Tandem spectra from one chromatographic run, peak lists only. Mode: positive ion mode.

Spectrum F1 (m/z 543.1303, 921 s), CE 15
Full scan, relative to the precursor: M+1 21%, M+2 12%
115.0862 (9), 126.0561 (13), 129.1003 (11), 136.0661 (13), 168.0652 (19), 193.0169 (10), 299.1946 (13), 326.9273 (45), 382.2115 (10), 384.2027 (13), 403.8910 (20), 417.2693 (18), 426.2322 (9), 426.7384 (15), 444.7972 (10), 461.0260 (10), 502.6879 (22), 505.6022 (11), 522.3787 (16), 523.9377 (14), 530.0020 (19), 543.1291 (100)

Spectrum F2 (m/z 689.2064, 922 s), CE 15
120.0815 (12), 129.1040 (6), 204.0832 (5), 280.7139 (5), 283.1727 (6), 300.1538 (5), 341.0239 (6), 347.0990 (5), 365.1060 (5), 365.1826 (6), 467.1242 (7), 483.2319 (5), 509.1500 (12), 527.1569 (6), 566.3503 (5), 608.8478 (5), 629.1825 (6), 639.3441 (5), 680.0647 (6), 683.0195 (9), 684.3802 (6), 689.2066 (100)

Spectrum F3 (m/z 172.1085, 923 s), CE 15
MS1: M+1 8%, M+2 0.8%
114.0592 (100), 119.0874 (58), 126.1278 (48), 130.0618 (85), 137.9688 (42), 139.0339 (82), 144.0861 (45), 150.9962 (61), 156.0633 (70), 158.9598 (70), 160.0750 (67), 163.8481 (100), 167.8582 (76)

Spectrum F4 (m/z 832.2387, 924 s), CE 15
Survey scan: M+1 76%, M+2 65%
147.0661 (22), 149.0451 (5), 207.0329 (19), 208.0331 (5), 221.0844 (44), 222.0854 (8), 266.9988 (35), 267.9995 (8), 281.0508 (71), 282.0514 (15), 283.0519 (5), 326.9656 (12), 341.0177 (24), 342.0185 (7), 355.0696 (100), 356.0704 (30), 357.0677 (17), 400.9871 (6), 415.0361 (11), 429.0884 (8), 503.1066 (5), 832.2373 (11)

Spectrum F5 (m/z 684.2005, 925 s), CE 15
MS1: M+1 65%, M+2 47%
147.0669 (27), 207.0325 (31), 208.0328 (10), 221.0842 (36), 222.0880 (7), 223.0819 (6), 266.9990 (25), 281.0518 (21), 324.9861 (9), 325.9894 (6), 341.0175 (100), 342.0198 (31), 343.0113 (16), 355.0616 (10), 355.0711 (26), 356.0719 (11), 357.0677 (6), 400.9821 (10), 429.0829 (21), 429.0934 (22), 430.0917 (21), 431.0868 (13)

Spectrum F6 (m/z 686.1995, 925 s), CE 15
129.1025 (19), 147.0668 (46), 207.0334 (55), 208.0346 (20), 221.0858 (71), 222.0879 (19), 223.0827 (20), 266.9969 (23), 267.0043 (21), 268.9995 (19), 281.0538 (40), 324.9886 (17), 326.9846 (15), 341.0186 (83), 342.0182 (75), 343.0176 (100), 355.0610 (15), 356.0716 (17), 357.0677 (39), 402.9854 (16), 430.0906 (30), 431.0864 (38)

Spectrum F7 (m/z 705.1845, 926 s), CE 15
107.0757 (5), 129.0994 (7), 129.1034 (12), 130.1053 (11), 171.1134 (7), 227.2001 (9), 256.1302 (6), 274.1313 (7), 363.2290 (6), 447.9063 (7), 462.2261 (6), 524.9952 (7), 537.2753 (7), 602.5471 (7), 651.7823 (6), 664.3268 (6), 666.0486 (7), 666.3325 (7), 676.2682 (6), 697.3284 (6), 701.3732 (8), 705.1845 (100)

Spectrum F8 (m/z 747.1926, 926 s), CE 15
120.0811 (5), 129.1001 (7), 179.1195 (5), 204.0871 (6), 297.1246 (5), 307.8592 (13), 539.9349 (7), 554.2222 (5), 585.0025 (6), 622.7476 (7), 630.1157 (6), 630.1663 (8), 662.6631 (5), 686.6782 (7), 691.8906 (5), 700.6699 (6), 707.0227 (8), 720.3913 (6), 735.7040 (5), 739.0679 (8), 739.3566 (5), 747.1909 (100)

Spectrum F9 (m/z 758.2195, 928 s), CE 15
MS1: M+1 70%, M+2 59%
147.0660 (27), 207.0316 (19), 221.0839 (26), 222.0860 (7), 266.9960 (8), 267.0035 (5), 281.0510 (100), 282.0524 (31), 283.0514 (7), 326.9647 (17), 327.9652 (5), 341.0179 (42), 342.0112 (5), 342.0204 (10), 343.0178 (5), 355.0702 (15), 415.0346 (16), 416.0374 (7), 429.0877 (12), 503.1053 (9), 504.1082 (7), 758.2261 (5)

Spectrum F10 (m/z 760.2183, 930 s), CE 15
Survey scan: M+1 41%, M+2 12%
147.0667 (32), 207.0329 (25), 221.0847 (27), 222.0888 (10), 223.0834 (11), 266.9987 (12), 281.0514 (100), 282.0503 (64), 283.0488 (52), 284.0487 (10), 326.9647 (23), 327.9678 (9), 341.0180 (45), 342.0195 (32), 343.0162 (31), 355.0681 (12), 357.0750 (9), 416.0409 (12), 429.0880 (9), 430.0875 (9), 505.1020 (11), 760.2212 (11)

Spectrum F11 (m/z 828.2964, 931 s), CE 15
127.0379 (8), 147.0668 (19), 156.0637 (9), 204.0857 (10), 207.0338 (21), 221.0799 (20), 221.0861 (55), 266.9995 (53), 281.0505 (88), 288.1055 (11), 299.0624 (8), 306.1129 (9), 324.1322 (11), 326.9590 (9), 326.9729 (15), 341.0188 (33), 355.0619 (37), 355.0708 (100), 400.9759 (13), 400.9873 (23), 415.0388 (19), 429.0846 (11)

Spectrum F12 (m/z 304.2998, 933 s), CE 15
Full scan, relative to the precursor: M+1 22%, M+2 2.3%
130.0488 (4), 135.0970 (4), 148.0820 (4), 162.0877 (4), 165.0677 (5), 178.9658 (5), 190.0838 (4), 190.1116 (4), 192.9858 (5), 194.1775 (5), 202.1211 (5), 212.2369 (100), 213.2401 (20), 235.1290 (5), 250.9717 (4), 251.0456 (4), 251.1407 (7), 262.1785 (19), 267.0007 (7), 271.0759 (8), 272.1609 (5), 304.2978 (87)

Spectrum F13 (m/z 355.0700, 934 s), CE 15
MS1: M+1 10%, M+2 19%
178.9612 (21), 194.9644 (8), 222.0131 (9), 223.9394 (15), 250.9610 (16), 250.9715 (83), 251.9667 (11), 251.9769 (8), 252.9712 (11), 266.9982 (100), 267.0091 (13), 267.9944 (23), 268.9961 (15), 285.0031 (9), 324.9826 (14), 324.9894 (11), 326.9601 (9), 326.9670 (27), 328.6682 (9), 339.1809 (15), 341.0231 (16), 341.2800 (11)

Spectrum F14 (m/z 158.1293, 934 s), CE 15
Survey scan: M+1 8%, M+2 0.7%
100.0804 (81), 101.0395 (100), 114.8379 (47), 117.0713 (58)

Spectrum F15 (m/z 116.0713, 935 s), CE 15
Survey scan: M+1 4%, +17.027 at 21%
113.7666 (100)

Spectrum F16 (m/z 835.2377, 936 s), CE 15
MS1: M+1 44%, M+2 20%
147.0652 (20), 207.0319 (29), 221.0847 (100), 222.0843 (37), 223.0810 (30), 267.0034 (31), 267.9995 (19), 268.9982 (28), 281.0527 (81), 282.0513 (62), 283.0488 (50), 326.9671 (15), 341.0190 (47), 342.0147 (23), 343.0189 (30), 355.0697 (96), 356.0694 (87), 357.0623 (49), 357.0719 (57), 358.0643 (14), 401.9858 (14), 835.2458 (21)

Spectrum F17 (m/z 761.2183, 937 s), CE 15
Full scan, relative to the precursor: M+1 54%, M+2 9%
147.0649 (32), 148.0686 (22), 149.0650 (13), 207.0334 (27), 208.0330 (20), 221.0852 (30), 222.0851 (13), 223.0816 (13), 281.0501 (100), 282.0527 (54), 283.0400 (12), 283.0493 (59), 284.0490 (14), 326.9665 (13), 328.9655 (19), 341.0132 (14), 342.0197 (21), 343.0160 (38), 417.0379 (18), 431.0825 (14), 505.0991 (13), 761.2131 (14)

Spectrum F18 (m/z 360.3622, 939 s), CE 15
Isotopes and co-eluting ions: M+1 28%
133.0120 (12), 157.0752 (8), 158.0803 (13), 171.1369 (10), 172.0934 (19), 175.0903 (12), 185.0928 (9), 226.2218 (13), 248.7708 (9), 251.1072 (11), 252.2328 (8), 253.2614 (8), 268.2956 (100), 268.3027 (42), 269.3032 (13), 277.1260 (8), 284.0845 (10), 301.1047 (9), 324.9961 (8), 328.9664 (14), 328.9753 (9), 360.3590 (100)

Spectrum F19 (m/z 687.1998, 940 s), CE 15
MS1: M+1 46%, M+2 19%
147.0642 (42), 207.0332 (51), 221.0829 (54), 222.0874 (25), 266.9984 (31), 268.9967 (39), 281.0496 (47), 282.0546 (34), 283.0522 (26), 326.9858 (25), 341.0175 (100), 341.0244 (35), 342.0222 (61), 343.0111 (87), 343.0205 (50), 344.0181 (35), 355.0734 (48), 357.0718 (79), 402.9824 (46), 429.0871 (27), 430.0937 (45), 431.0919 (43)

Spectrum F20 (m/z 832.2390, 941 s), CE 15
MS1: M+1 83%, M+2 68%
147.0656 (20), 149.0451 (5), 207.0325 (16), 221.0851 (42), 222.0852 (10), 266.9988 (33), 268.0029 (7), 281.0506 (77), 282.0521 (21), 283.0466 (6), 326.9644 (11), 341.0102 (6), 341.0183 (21), 342.0192 (8), 355.0699 (100), 356.0710 (33), 357.0677 (11), 400.9823 (9), 401.9828 (4), 415.0344 (12), 429.0869 (8), 832.2383 (11)

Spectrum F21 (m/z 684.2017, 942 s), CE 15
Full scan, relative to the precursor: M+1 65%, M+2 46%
147.0664 (26), 207.0323 (36), 208.0353 (5), 221.0842 (50), 222.0842 (11), 266.9987 (33), 268.9971 (7), 281.0508 (30), 282.0522 (6), 324.9852 (14), 325.9870 (7), 341.0173 (100), 342.0168 (39), 343.0183 (23), 348.0170 (7), 355.0698 (36), 356.0725 (10), 400.9859 (13), 429.0884 (52), 430.0905 (23), 431.0915 (9), 684.2067 (9)

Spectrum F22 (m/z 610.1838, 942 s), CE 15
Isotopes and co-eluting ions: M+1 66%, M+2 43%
119.8390 (18), 147.0673 (22), 221.0848 (56), 222.0867 (11), 231.0444 (21), 266.9999 (92), 267.9950 (12), 268.0026 (10), 268.9968 (16), 281.0499 (60), 282.0485 (16), 326.9640 (14), 355.0673 (100), 355.0763 (33), 356.0713 (51), 357.0670 (21), 400.9789 (28), 400.9898 (18), 401.9882 (13), 402.9855 (9), 415.0351 (9), 610.1784 (8)

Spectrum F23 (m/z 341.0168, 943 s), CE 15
120.9869 (11), 146.0658 (13), 192.0984 (13), 207.0340 (12), 213.0218 (11), 220.1024 (11), 229.9272 (10), 231.1816 (12), 240.2323 (100), 241.2314 (15), 245.8754 (13), 254.1176 (10), 266.1189 (10), 271.1086 (11), 296.9171 (36), 324.9828 (57), 324.9910 (57), 326.9633 (45), 326.9744 (27), 326.9814 (14), 327.9632 (10), 341.0195 (11)

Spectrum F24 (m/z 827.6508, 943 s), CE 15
109.0277 (5), 110.0584 (4), 123.0970 (7), 133.0166 (5), 221.0868 (6), 272.1389 (4), 281.0554 (7), 294.0467 (100), 294.1160 (5), 324.3268 (6), 341.0309 (5), 355.0718 (9), 361.3127 (6), 485.1451 (4), 542.7031 (5), 550.3741 (7), 553.1238 (4), 592.8500 (5), 600.6962 (4), 721.3242 (6), 807.7189 (8), 827.6490 (42)

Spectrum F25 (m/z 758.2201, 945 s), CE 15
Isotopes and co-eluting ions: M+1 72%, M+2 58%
147.0662 (25), 149.0444 (4), 207.0328 (22), 208.0333 (4), 221.0839 (29), 222.0821 (3), 222.0873 (4), 266.9981 (11), 281.0512 (100), 282.0524 (27), 283.0478 (14), 324.9871 (6), 326.9654 (16), 341.0173 (44), 342.0182 (16), 343.0145 (8), 355.0704 (16), 415.0362 (16), 416.0378 (6), 429.0869 (15), 503.1061 (12), 758.2307 (5)

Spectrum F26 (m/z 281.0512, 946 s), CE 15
162.9693 (12), 178.9679 (10), 179.0040 (13), 190.9962 (9), 191.0017 (28), 192.0005 (9), 192.9810 (9), 202.0505 (25), 203.0021 (9), 205.0197 (27), 207.0344 (14), 219.0281 (10), 222.9392 (17), 247.1469 (8), 248.9879 (100), 249.9891 (41), 250.9659 (31), 250.9842 (13), 265.0202 (77), 266.0228 (8), 267.0038 (15), 281.0510 (37)

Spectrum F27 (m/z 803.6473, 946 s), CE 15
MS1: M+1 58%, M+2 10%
121.1046 (10), 135.1186 (8), 266.3335 (9), 282.0530 (6), 311.2554 (10), 313.2755 (15), 481.5404 (8), 494.0454 (7), 521.4473 (7), 521.4644 (10), 533.4536 (16), 535.4675 (17), 535.4789 (9), 547.4764 (9), 549.4903 (10), 550.5692 (9), 561.4839 (10), 579.2709 (8), 591.4791 (10), 606.5552 (7), 688.8253 (13), 803.6531 (100)

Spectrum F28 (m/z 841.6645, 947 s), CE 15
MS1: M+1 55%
109.1030 (3), 182.1105 (3), 242.1839 (4), 279.1909 (7), 311.2594 (6), 336.7477 (4), 375.7336 (4), 429.0868 (3), 461.4436 (5), 570.4613 (3), 573.4720 (4), 573.4887 (7), 586.5027 (4), 599.1106 (3), 673.3843 (3), 764.0372 (3), 794.5546 (3), 797.9188 (3), 804.8173 (5), 808.6397 (3), 814.6462 (3), 841.6638 (100)

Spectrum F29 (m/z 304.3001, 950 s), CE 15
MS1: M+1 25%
105.0688 (5), 148.0398 (6), 178.9649 (8), 180.9419 (6), 202.9989 (9), 205.1120 (7), 206.9973 (10), 212.2364 (100), 213.2419 (21), 222.9361 (7), 222.9425 (8), 224.9177 (6), 243.1051 (6), 248.9929 (8), 250.9684 (55), 262.1796 (30), 265.0161 (11), 265.0215 (14), 267.0000 (15), 272.1645 (6), 290.1761 (10), 304.2986 (68)

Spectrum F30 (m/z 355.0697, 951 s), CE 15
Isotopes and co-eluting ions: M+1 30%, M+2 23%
104.0598 (4), 178.9669 (10), 179.9672 (5), 192.9829 (7), 206.9975 (11), 222.9367 (16), 222.9452 (5), 225.0160 (5), 250.9679 (60), 251.9698 (14), 252.9489 (8), 267.0003 (100), 268.0008 (14), 268.9937 (9), 269.0027 (12), 269.9906 (4), 324.9784 (7), 324.9870 (8), 324.9956 (4), 326.9605 (9), 326.9698 (10), 339.1883 (6)

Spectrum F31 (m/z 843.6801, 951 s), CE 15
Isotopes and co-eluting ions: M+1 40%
119.1197 (7), 121.1018 (4), 135.0838 (6), 135.1190 (8), 228.1426 (4), 337.2697 (4), 364.7669 (4), 459.2546 (4), 534.4451 (4), 545.4480 (5), 547.4584 (6), 547.4739 (17), 549.4879 (7), 573.4796 (8), 574.4870 (6), 575.4921 (6), 575.5102 (8), 578.1556 (4), 601.5157 (3), 690.6324 (5), 841.6629 (4), 843.6784 (100)

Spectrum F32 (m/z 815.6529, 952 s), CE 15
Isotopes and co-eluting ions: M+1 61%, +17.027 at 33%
184.0771 (12), 203.9620 (15), 266.9982 (7), 281.0451 (7), 328.9719 (6), 341.0131 (7), 355.0762 (19), 431.2241 (6), 496.0676 (7), 504.2568 (7), 533.4663 (6), 547.4736 (26), 549.4847 (8), 559.4673 (6), 575.4892 (7), 577.1188 (7), 578.0588 (9), 709.8152 (13), 781.6005 (7), 788.6375 (9), 812.1996 (15), 815.6464 (100)

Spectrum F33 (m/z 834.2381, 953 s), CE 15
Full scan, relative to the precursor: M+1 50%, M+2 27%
147.0662 (40), 207.0302 (17), 221.0859 (58), 222.0840 (25), 267.0002 (33), 268.9956 (11), 281.0510 (91), 282.0495 (24), 282.0586 (10), 283.0481 (39), 341.0205 (24), 343.0156 (11), 355.0699 (100), 356.0644 (21), 356.0732 (34), 357.0668 (48), 358.0682 (11), 402.9829 (10), 537.4946 (11), 549.4896 (12), 563.5023 (21), 834.2349 (19)

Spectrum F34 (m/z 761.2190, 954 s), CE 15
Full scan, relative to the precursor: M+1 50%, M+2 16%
147.0672 (34), 149.0440 (21), 149.0613 (16), 207.0334 (36), 208.0339 (14), 221.0827 (30), 222.0865 (14), 223.0838 (17), 281.0517 (100), 282.0516 (74), 282.0580 (22), 283.0492 (74), 284.0465 (21), 328.9657 (14), 341.0170 (52), 342.0176 (29), 343.0146 (42), 343.0275 (13), 356.0709 (21), 357.0674 (17), 417.0366 (19), 431.0844 (17)

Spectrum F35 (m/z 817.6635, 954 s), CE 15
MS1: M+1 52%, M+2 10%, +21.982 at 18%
135.1161 (7), 192.1492 (31), 215.0279 (17), 219.2119 (4), 242.1903 (3), 285.2445 (4), 299.2646 (4), 311.2590 (4), 521.4475 (8), 521.4585 (5), 523.4729 (3), 535.4639 (5), 547.4648 (7), 547.4783 (26), 549.4757 (10), 549.4906 (24), 563.5119 (5), 564.5558 (4), 575.4985 (7), 576.4966 (4), 815.6891 (4), 817.6644 (100)

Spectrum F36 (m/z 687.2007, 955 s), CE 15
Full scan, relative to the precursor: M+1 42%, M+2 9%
147.0668 (28), 207.0349 (77), 208.0324 (25), 221.0849 (60), 222.0851 (41), 223.0831 (41), 269.0004 (25), 281.0504 (31), 283.0498 (26), 341.0099 (36), 341.0188 (100), 342.0115 (32), 342.0208 (36), 343.0102 (45), 343.0179 (95), 355.0710 (35), 356.0735 (34), 357.0672 (44), 402.9826 (33), 429.0919 (26), 431.0870 (97), 432.0868 (42)

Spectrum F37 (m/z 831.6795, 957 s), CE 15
147.0668 (16), 149.0457 (5), 207.0328 (19), 221.0845 (37), 222.0862 (9), 266.9997 (34), 267.9976 (7), 281.0510 (71), 282.0523 (16), 283.0494 (8), 326.9637 (12), 341.0186 (29), 342.0166 (5), 355.0703 (100), 356.0703 (29), 357.0674 (16), 400.9845 (11), 415.0362 (16), 429.0934 (5), 430.0891 (5), 831.6676 (7), 831.6891 (10)

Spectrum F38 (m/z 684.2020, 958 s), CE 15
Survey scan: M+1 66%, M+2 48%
147.0663 (23), 207.0333 (47), 221.0847 (47), 222.0854 (8), 266.9996 (27), 268.0006 (7), 268.9959 (7), 281.0514 (30), 282.0520 (7), 324.9867 (15), 341.0184 (100), 342.0114 (10), 342.0200 (19), 343.0167 (21), 355.0695 (47), 356.0729 (12), 400.9812 (14), 400.9898 (9), 429.0885 (42), 430.0866 (19), 431.0858 (15), 684.1973 (8)

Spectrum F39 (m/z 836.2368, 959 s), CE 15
147.0676 (23), 221.0830 (21), 221.0889 (20), 223.0824 (25), 267.9971 (21), 281.0510 (41), 282.0551 (35), 283.0487 (41), 355.0712 (63), 356.0708 (47), 357.0701 (75), 358.0668 (28), 359.0654 (24), 537.4929 (32), 549.4903 (40), 551.5076 (24), 563.4945 (61), 563.5101 (41), 564.5090 (24), 565.5157 (100), 566.5209 (49), 577.5160 (26)

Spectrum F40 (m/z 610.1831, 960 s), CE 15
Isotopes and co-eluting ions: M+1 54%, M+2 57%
147.0669 (36), 148.0674 (6), 207.0329 (9), 221.0844 (44), 222.0893 (9), 266.9997 (95), 267.9985 (19), 281.0515 (56), 282.0508 (25), 283.0487 (10), 285.0050 (7), 326.9672 (11), 355.0699 (100), 356.0696 (48), 357.0606 (6), 357.0670 (7), 357.0760 (11), 358.0707 (6), 400.9810 (22), 401.9834 (13), 415.0375 (7), 610.1811 (9)

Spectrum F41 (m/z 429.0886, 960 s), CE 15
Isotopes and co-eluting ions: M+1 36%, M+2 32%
147.0666 (100), 149.0405 (11), 149.0447 (19), 149.0647 (20), 164.0686 (11), 207.0313 (16), 207.0376 (28), 225.0404 (11), 311.2929 (41), 312.3015 (15), 324.9815 (37), 324.9890 (64), 326.9668 (27), 326.9778 (17), 341.0134 (88), 341.0246 (50), 342.0117 (18), 342.0173 (41), 359.0263 (12), 384.9552 (11), 386.9446 (12), 400.9862 (16)

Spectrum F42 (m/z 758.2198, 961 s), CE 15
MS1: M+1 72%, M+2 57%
147.0665 (24), 148.0673 (5), 149.0456 (7), 207.0333 (19), 221.0844 (31), 222.0851 (6), 266.9993 (11), 281.0508 (100), 282.0517 (23), 283.0491 (14), 324.9872 (7), 326.9676 (16), 341.0172 (42), 342.0169 (14), 343.0168 (7), 355.0689 (15), 415.0346 (13), 415.0434 (5), 429.0876 (15), 430.0868 (5), 503.1079 (10), 758.2230 (6)

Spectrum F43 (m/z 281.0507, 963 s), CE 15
176.9879 (14), 177.0250 (10), 178.9643 (15), 179.0036 (12), 191.0008 (35), 192.9800 (23), 201.0446 (11), 202.0478 (21), 203.0004 (7), 205.0172 (23), 207.0296 (21), 222.9381 (15), 248.9897 (100), 249.9849 (8), 249.9911 (20), 250.9707 (16), 250.9862 (28), 250.9912 (12), 265.0176 (56), 266.0252 (13), 267.0014 (18), 281.0486 (32)

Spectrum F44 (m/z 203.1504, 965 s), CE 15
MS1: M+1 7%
111.0354 (15), 116.0726 (36), 119.0851 (13), 120.0832 (12), 121.0773 (16), 125.8935 (13), 125.9503 (14), 128.1144 (15), 131.0144 (13), 135.8475 (11), 144.1863 (16), 149.0240 (12), 154.0772 (11), 157.0263 (11), 158.1286 (100), 162.1444 (16), 166.9617 (15), 175.0975 (13), 190.0849 (13), 190.0909 (11), 191.8168 (17), 203.1508 (32)

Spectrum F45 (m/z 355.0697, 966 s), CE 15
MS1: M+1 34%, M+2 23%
178.9652 (18), 185.1179 (8), 222.9372 (30), 223.9374 (13), 231.9634 (8), 250.9649 (53), 250.9709 (32), 251.9647 (10), 267.0007 (100), 267.9938 (23), 268.0031 (15), 268.9717 (7), 268.9836 (9), 269.0010 (14), 321.2294 (9), 324.9861 (18), 326.9694 (27), 339.1882 (7), 339.2040 (8), 341.0129 (8), 341.0214 (12), 355.0714 (13)

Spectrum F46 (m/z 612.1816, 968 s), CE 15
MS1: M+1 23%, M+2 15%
147.0671 (20), 207.0348 (11), 221.0831 (53), 222.0855 (29), 231.0418 (14), 266.9987 (77), 268.0018 (67), 268.9966 (70), 281.0497 (46), 281.0568 (30), 282.0505 (25), 282.0600 (15), 283.0477 (19), 355.0716 (94), 356.0699 (100), 357.0666 (77), 357.0757 (17), 358.0634 (18), 358.0707 (12), 400.9855 (13), 401.9823 (42), 484.1171 (11)

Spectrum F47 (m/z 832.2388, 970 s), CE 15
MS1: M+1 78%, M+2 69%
147.0667 (24), 207.0329 (16), 221.0850 (41), 222.0848 (8), 223.0818 (5), 266.9997 (28), 267.9997 (8), 268.9991 (4), 281.0510 (68), 282.0514 (20), 283.0505 (7), 326.9655 (10), 341.0170 (21), 342.0207 (10), 343.0193 (4), 355.0700 (100), 356.0714 (28), 357.0686 (16), 400.9846 (8), 415.0357 (9), 429.0873 (8), 832.2388 (11)

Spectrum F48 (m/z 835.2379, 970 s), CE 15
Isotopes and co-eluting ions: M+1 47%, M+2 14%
147.0661 (40), 207.0335 (21), 221.0840 (65), 223.0817 (34), 266.9990 (43), 268.0001 (26), 268.9962 (32), 281.0514 (80), 282.0443 (21), 282.0521 (30), 283.0510 (55), 341.0189 (33), 342.0188 (24), 343.0179 (22), 355.0692 (100), 356.0695 (62), 357.0690 (85), 358.0688 (26), 549.4843 (16), 563.5058 (33), 565.5193 (33), 835.2318 (20)

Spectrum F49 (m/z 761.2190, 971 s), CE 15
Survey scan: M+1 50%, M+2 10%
147.0677 (31), 207.0341 (13), 208.0357 (12), 221.0831 (15), 221.0887 (15), 223.0821 (18), 267.0000 (18), 268.9963 (14), 281.0516 (100), 282.0518 (67), 283.0491 (71), 284.0501 (17), 328.9633 (14), 341.0178 (32), 342.0155 (16), 343.0129 (22), 343.0234 (13), 357.0677 (12), 415.0374 (14), 417.0306 (18), 431.0837 (12), 761.2172 (13)

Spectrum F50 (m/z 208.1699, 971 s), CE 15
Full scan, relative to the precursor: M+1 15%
102.9586 (9), 123.0690 (3), 123.0810 (3), 135.0692 (2), 136.0765 (3), 138.0915 (5), 150.0904 (5), 162.0909 (17), 162.0967 (8), 163.0990 (6), 165.1157 (10), 175.9836 (3), 176.1076 (15), 177.1137 (6), 177.1187 (3), 178.1237 (31), 179.1193 (6), 192.1399 (67), 193.1458 (55), 193.1722 (7), 194.1484 (12), 208.1700 (100)

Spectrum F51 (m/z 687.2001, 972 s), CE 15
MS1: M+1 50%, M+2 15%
147.0648 (41), 207.0322 (39), 208.0323 (34), 209.0305 (52), 221.0842 (77), 222.0813 (26), 223.0829 (29), 266.9986 (50), 267.9999 (29), 268.9998 (50), 281.0566 (27), 282.0538 (30), 283.0465 (28), 341.0199 (87), 342.0174 (100), 343.0096 (86), 343.0180 (87), 344.0144 (73), 355.0687 (38), 357.0640 (28), 430.0929 (30), 431.0933 (43)

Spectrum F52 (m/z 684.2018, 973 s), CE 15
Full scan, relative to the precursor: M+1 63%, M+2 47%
147.0663 (24), 149.0455 (5), 207.0329 (35), 221.0851 (41), 222.0858 (6), 266.9992 (30), 267.9980 (8), 268.9984 (6), 281.0510 (22), 324.9886 (11), 341.0177 (100), 342.0182 (27), 343.0172 (17), 355.0704 (33), 356.0692 (12), 357.0697 (8), 400.9855 (14), 429.0876 (35), 429.0959 (11), 430.0901 (17), 431.0852 (9), 684.2059 (10)

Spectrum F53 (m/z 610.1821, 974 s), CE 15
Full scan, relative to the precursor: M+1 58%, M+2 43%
147.0673 (23), 149.0452 (8), 221.0843 (53), 222.0854 (12), 248.9920 (5), 250.9706 (10), 266.9995 (72), 267.9984 (13), 268.9980 (15), 281.0507 (56), 282.0497 (15), 283.0484 (8), 326.9651 (11), 355.0696 (100), 356.0680 (18), 356.0760 (11), 357.0689 (26), 400.9835 (21), 400.9913 (6), 402.9865 (6), 415.0362 (6), 417.0269 (5)

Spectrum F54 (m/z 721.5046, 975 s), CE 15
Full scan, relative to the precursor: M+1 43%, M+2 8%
138.0598 (56), 230.2327 (94), 280.3040 (66), 283.2587 (61), 285.2449 (92), 291.2768 (45), 299.1420 (47), 299.2493 (52), 311.2914 (60), 313.2732 (66), 320.3333 (52), 425.3247 (100), 484.3937 (61), 498.2375 (63), 507.4377 (66), 509.4655 (45), 535.5107 (69), 558.0330 (65), 563.1622 (48), 598.4785 (82), 699.4826 (52), 705.7262 (47)

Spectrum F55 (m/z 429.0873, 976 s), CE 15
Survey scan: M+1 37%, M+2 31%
107.0859 (12), 147.0668 (83), 148.0698 (17), 149.0468 (12), 191.0002 (29), 207.0347 (14), 225.0356 (12), 309.2796 (13), 311.2924 (48), 311.3004 (16), 311.6704 (13), 324.9774 (18), 324.9865 (88), 325.3353 (10), 326.9602 (25), 326.9674 (13), 341.0164 (100), 342.0204 (21), 343.0055 (10), 359.0273 (13), 406.7538 (15), 429.0810 (13)

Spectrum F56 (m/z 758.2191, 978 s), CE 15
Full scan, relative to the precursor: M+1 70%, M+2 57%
147.0663 (28), 149.0452 (7), 207.0325 (20), 221.0847 (28), 222.0855 (8), 266.9993 (12), 281.0514 (100), 282.0520 (26), 283.0484 (15), 324.9877 (5), 326.9661 (16), 341.0180 (48), 342.0181 (14), 343.0158 (10), 355.0697 (15), 356.0712 (6), 415.0362 (15), 417.0365 (5), 429.0880 (12), 430.0894 (7), 503.1082 (11), 758.2216 (11)

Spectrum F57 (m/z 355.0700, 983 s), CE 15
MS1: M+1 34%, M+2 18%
178.9649 (9), 193.0007 (7), 195.0727 (6), 208.0042 (6), 222.9427 (10), 239.9661 (7), 250.9666 (69), 250.9743 (22), 251.9717 (8), 266.9983 (100), 267.0074 (15), 268.0006 (22), 268.9751 (8), 268.9826 (7), 268.9941 (16), 285.0121 (7), 296.9168 (10), 324.9885 (19), 326.9675 (10), 338.3650 (7), 339.1911 (9), 355.0739 (9)

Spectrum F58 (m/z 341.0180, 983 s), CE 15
105.0326 (16), 107.0879 (28), 152.0406 (16), 155.0847 (18), 160.1005 (17), 171.0521 (28), 226.2227 (19), 229.1914 (21), 240.1394 (16), 240.2290 (100), 240.2368 (73), 241.2309 (17), 245.9586 (17), 252.9472 (17), 284.1665 (16), 296.2967 (69), 296.9198 (15), 299.2227 (16), 324.9790 (15), 324.9896 (22), 325.9559 (15), 326.9680 (54)

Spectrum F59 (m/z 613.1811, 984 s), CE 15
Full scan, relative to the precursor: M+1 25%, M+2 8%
131.0483 (25), 147.0649 (47), 149.0612 (22), 221.0847 (54), 222.0897 (24), 266.9995 (24), 267.0067 (35), 268.9975 (82), 269.9933 (33), 281.0528 (90), 282.0523 (22), 283.0474 (74), 284.0464 (42), 355.0688 (71), 356.0753 (32), 357.0569 (28), 357.0680 (100), 358.0677 (34), 358.0752 (31), 402.9855 (50), 415.2627 (26), 418.0309 (23)

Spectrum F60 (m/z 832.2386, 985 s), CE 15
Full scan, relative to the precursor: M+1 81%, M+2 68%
147.0663 (21), 207.0321 (19), 221.0848 (42), 222.0849 (9), 266.9986 (31), 268.0013 (5), 281.0512 (74), 282.0499 (17), 283.0439 (4), 283.0518 (5), 326.9663 (12), 341.0170 (22), 342.0197 (8), 355.0694 (100), 356.0698 (29), 357.0687 (15), 400.9862 (7), 415.0316 (6), 415.0404 (5), 429.0902 (10), 430.0901 (4), 832.2352 (10)

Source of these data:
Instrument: Waters SYNAPT G2-S
